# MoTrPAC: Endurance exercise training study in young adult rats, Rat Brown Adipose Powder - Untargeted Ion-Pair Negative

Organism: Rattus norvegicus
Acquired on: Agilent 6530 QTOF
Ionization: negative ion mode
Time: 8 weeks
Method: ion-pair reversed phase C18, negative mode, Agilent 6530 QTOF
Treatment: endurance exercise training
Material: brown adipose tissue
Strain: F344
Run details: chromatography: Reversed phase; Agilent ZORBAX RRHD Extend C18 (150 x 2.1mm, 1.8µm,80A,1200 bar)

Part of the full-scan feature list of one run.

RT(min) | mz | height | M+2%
14.47 | 806.986 | 1.3e4 | -
14.47 | 617.270 | 1.1e4 | 27
14.47 | 787.219 | 1.1e4 | 20
14.47 | 891.963 | 1.0e4 | 25
14.47 | 872.192 | 1.0e4 | 22
14.47 | 702.245 | 9.4e3 | -
14.47 | 595.289 | 9.2e3 | 17
14.47 | 503.361 | 8.4e3 | -
14.47 | 1127.114 | 4.8e3 | 29
14.47 | 1048.000 | 3.5e3 | -
14.47 | 1015.998 | 3.5e3 | -
14.47 | 993.995 | 3.2e3 | -
14.47 | 354.211 | 2.7e3 | -
14.47 | 283.253 | 2.6e3 | -
14.49 | 100.931 | 2.7e3 | -
14.49 | 957.997 | 2.4e3 | -
14.50 | 794.921 | 4.7e3 | -
14.50 | 472.321 | 2.9e3 | -
14.50 | 512.286 | 2.8e3 | -
14.50 | 977.992 | 2.7e3 | -
14.50 | 973.999 | 2.6e3 | -
14.52 | 243.187 | 5.1e3 | -
14.54 | 388.231 | 8.2e3 | -
14.54 | 617.252 | 5.7e3 | -
14.54 | 1166.653 | 4.7e3 | -
14.54 | 494.311 | 3.7e3 | -
14.54 | 291.186 | 3.6e3 | -
14.54 | 975.993 | 2.3e3 | -
14.55 | 1081.680 | 4.7e3 | -
14.55 | 1044.294 | 4.6e3 | -
14.55 | 564.295 | 3.3e3 | -
14.55 | 868.030 | 2.7e3 | -
14.57 | 611.361 | 6.2e3 | -
14.57 | 581.314 | 5.2e3 | -
14.57 | 334.195 | 3.8e3 | -
14.59 | 223.163 | 5.2e3 | -
14.59 | 683.236 | 3.9e3 | -
14.59 | 1075.964 | 3.9e3 | -
14.59 | 573.358 | 3.8e3 | -
14.59 | 768.210 | 2.7e3 | -
14.60 | 736.034 | 1.2e4 | 14
14.60 | 821.009 | 1.0e4 | -
14.60 | 529.315 | 9.1e3 | -
14.60 | 905.984 | 7.4e3 | -
14.60 | 990.961 | 5.9e3 | -
14.60 | 489.350 | 4.4e3 | -
14.60 | 494.278 | 3.7e3 | -
14.62 | 505.330 | 9.9e3 | -
14.62 | 227.195 | 6.9e3 | -
14.62 | 518.254 | 5.4e3 | -
14.62 | 737.415 | 3.6e3 | -
14.62 | 527.311 | 3.2e3 | -
14.64 | 900.233 | 1.1e4 | 21
14.64 | 808.569 | 9.6e3 | -
14.64 | 985.208 | 8.4e3 | -
14.64 | 323.160 | 8.0e3 | -
14.64 | 543.353 | 6.9e3 | -
14.64 | 844.926 | 6.7e3 | -
14.64 | 754.500 | 6.3e3 | -
14.64 | 293.171 | 4.8e3 | -
14.64 | 746.449 | 3.3e3 | -
14.64 | 565.318 | 2.8e3 | -
14.65 | 398.136 | 6.3e3 | -
14.65 | 625.327 | 6.0e3 | -
14.65 | 1155.161 | 4.5e3 | -
14.65 | 732.286 | 3.7e3 | -
14.65 | 554.440 | 2.8e3 | -
14.65 | 411.083 | 2.6e3 | -
14.65 | 570.312 | 2.5e3 | -
14.67 | 557.413 | 8.8e3 | -
14.67 | 1070.182 | 5.8e3 | 25
14.67 | 953.420 | 5.6e3 | -
14.67 | 931.438 | 5.6e3 | -
14.67 | 374.154 | 4.7e3 | -
14.67 | 494.321 | 3.4e3 | -
14.69 | 393.161 | 1.3e4 | -
14.69 | 506.192 | 8.8e3 | -
14.69 | 734.395 | 5.6e3 | -
14.69 | 901.244 | 4.9e3 | -
14.69 | 611.298 | 4.7e3 | -
14.69 | 680.248 | 3.8e3 | -
14.69 | 986.211 | 3.8e3 | -
14.69 | 578.360 | 3.5e3 | -
14.69 | 810.569 | 3.1e3 | -
14.69 | 284.141 | 2.8e3 | -
14.70 | 580.324 | 6.3e3 | -
14.70 | 600.318 | 5.4e3 | -
14.70 | 269.206 | 3.6e3 | -
14.70 | 360.214 | 2.7e3 | -
14.72 | 603.296 | 8.5e3 | -
14.72 | 481.248 | 5.7e3 | -
14.72 | 555.289 | 4.9e3 | -
14.72 | 637.346 | 3.9e3 | -
14.72 | 659.329 | 2.3e3 | -
14.74 | 1038.406 | 7.4e3 | -
14.74 | 526.308 | 6.8e3 | -
14.74 | 474.255 | 6.7e3 | -
14.74 | 540.305 | 5.1e3 | -
14.74 | 389.302 | 4.6e3 | -
14.74 | 494.289 | 3.6e3 | -
14.74 | 398.222 | 3.6e3 | -
14.74 | 283.259 | 2.6e3 | -
14.74 | 474.338 | 2.4e3 | -
14.75 | 953.431 | 1.0e4 | 22
14.75 | 931.449 | 1.0e4 | 27
14.75 | 441.246 | 9.5e3 | -
14.75 | 579.295 | 9.0e3 | -
14.75 | 567.345 | 6.8e3 | -
14.75 | 809.586 | 5.3e3 | -
14.75 | 1123.382 | 4.3e3 | -
14.75 | 528.465 | 2.5e3 | -
14.77 | 959.182 | 1.3e4 | -
14.77 | 1044.158 | 7.8e3 | -
14.77 | 485.271 | 5.7e3 | -
14.77 | 1129.133 | 5.7e3 | -
14.77 | 894.929 | 5.5e3 | -
14.77 | 496.303 | 5.1e3 | -
14.77 | 568.345 | 4.4e3 | -
14.77 | 489.357 | 3.9e3 | -
14.77 | 561.348 | 3.9e3 | -
14.77 | 945.464 | 3.7e3 | -
14.77 | 967.443 | 3.0e3 | -
14.79 | 765.230 | 1.1e4 | -
14.79 | 656.822 | 4.0e3 | -
14.79 | 253.212 | 3.9e3 | -
14.79 | 741.796 | 3.1e3 | -
14.79 | 675.215 | 2.5e3 | -
14.79 | 479.291 | 2.4e3 | -
14.80 | 557.418 | 7.1e3 | -
14.80 | 231.940 | 3.0e3 | -
14.80 | 523.298 | 2.6e3 | -
14.80 | 316.916 | 2.5e3 | -
14.82 | 544.271 | 1.1e4 | -
14.82 | 1040.019 | 2.6e3 | -
14.82 | 554.301 | 2.6e3 | -
14.84 | 531.272 | 1.2e4 | -
14.84 | 750.071 | 8.7e3 | -
14.84 | 535.239 | 5.9e3 | -
14.84 | 659.344 | 3.0e3 | -
14.85 | 521.272 | 1.1e4 | -
14.85 | 451.266 | 7.9e3 | -
14.85 | 669.296 | 6.3e3 | 16
14.85 | 307.194 | 6.2e3 | -
14.85 | 652.379 | 5.8e3 | -
14.85 | 818.500 | 5.8e3 | -
14.85 | 295.228 | 5.6e3 | -
14.85 | 496.143 | 5.3e3 | -
14.85 | 848.454 | 5.2e3 | -
14.85 | 471.215 | 4.4e3 | -
14.85 | 298.157 | 3.6e3 | -
14.85 | 388.180 | 3.1e3 | -
14.85 | 557.314 | 2.5e3 | -
14.85 | 408.190 | 2.3e3 | -
14.85 | 798.437 | 2.3e3 | -
14.87 | 826.470 | 1.2e4 | -
14.87 | 557.386 | 1.1e4 | -
14.87 | 592.252 | 8.7e3 | -
14.87 | 412.163 | 6.5e3 | -
14.87 | 869.522 | 6.1e3 | -
14.87 | 378.157 | 5.9e3 | -
14.87 | 976.306 | 5.3e3 | -
14.87 | 496.312 | 5.2e3 | -
14.87 | 738.279 | 4.8e3 | -
14.87 | 852.585 | 3.5e3 | -
14.87 | 637.359 | 2.6e3 | -
14.87 | 335.191 | 2.5e3 | -
14.89 | 561.257 | 1.1e4 | -
14.89 | 802.471 | 7.4e3 | 21
14.89 | 660.349 | 4.9e3 | -
14.89 | 1019.610 | 4.8e3 | -
14.89 | 461.288 | 3.7e3 | -
14.89 | 677.231 | 3.4e3 | -
14.89 | 824.452 | 2.7e3 | -
14.90 | 929.494 | 1.0e4 | 21
14.90 | 836.254 | 9.6e3 | -
14.90 | 531.348 | 9.0e3 | -
14.90 | 1100.652 | 5.5e3 | -
14.90 | 921.232 | 5.5e3 | -
14.90 | 646.233 | 5.3e3 | -
14.90 | 1014.473 | 5.0e3 | -
14.90 | 594.341 | 4.4e3 | -
14.90 | 568.315 | 3.8e3 | -
14.90 | 576.378 | 3.6e3 | -
14.90 | 566.332 | 3.5e3 | -
14.90 | 1099.450 | 3.3e3 | -
14.90 | 1006.209 | 3.2e3 | -
14.90 | 1185.631 | 3.1e3 | -
14.90 | 213.186 | 2.9e3 | -
14.90 | 830.504 | 2.8e3 | -
14.92 | 367.217 | 1.0e4 | -
14.92 | 225.186 | 9.9e3 | -
14.92 | 843.313 | 5.4e3 | -
14.92 | 928.290 | 3.8e3 | -
14.92 | 594.302 | 3.4e3 | -
14.92 | 571.855 | 3.2e3 | -
14.92 | 1013.267 | 2.9e3 | -
14.92 | 1005.008 | 2.6e3 | -
14.94 | 609.256 | 1.3e4 | -
14.94 | 651.376 | 1.3e4 | -
14.94 | 411.166 | 1.2e4 | -
